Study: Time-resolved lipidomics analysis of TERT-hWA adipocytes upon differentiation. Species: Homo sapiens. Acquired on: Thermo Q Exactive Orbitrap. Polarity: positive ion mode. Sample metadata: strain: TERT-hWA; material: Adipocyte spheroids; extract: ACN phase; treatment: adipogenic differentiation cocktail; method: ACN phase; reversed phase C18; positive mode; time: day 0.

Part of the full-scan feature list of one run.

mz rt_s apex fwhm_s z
414.7759 2048 8.8e3 25 -
636.7040 2051 1.1e4 87 -
504.7462 2051 1.0e4 68 -
278.1324 2051 8.8e3 19 -
290.2846 2053 1.1e4 36 -
600.6722 2053 9.9e3 57 -
396.3329 2053 9.1e3 41 -
630.8063 2053 8.3e3 16 -
274.2382 2056 1.1e4 74 -
282.2075 2056 1.0e4 98 -
311.2218 2056 9.5e3 87 -
364.2697 2056 9.3e3 30 -
266.2331 2056 8.4e3 14 -
441.8880 2059 9.7e3 19 -
329.8888 2059 9.6e3 55 -
352.2486 2062 1.1e4 41 -
418.2449 2062 9.4e3 16 -
582.7429 2064 1.2e4 85 -
388.2342 2064 1.1e4 22 -
407.8919 2064 8.9e3 16 -
312.1660 2070 1.1e4 66 -
464.2867 2070 8.9e3 66 -
380.8392 2075 1.0e4 19 -
337.3149 2078 1.0e4 30 -
348.2026 2081 1.1e4 101 -
698.7341 2081 9.0e3 16 -
313.2351 2083 1.1e4 16 -
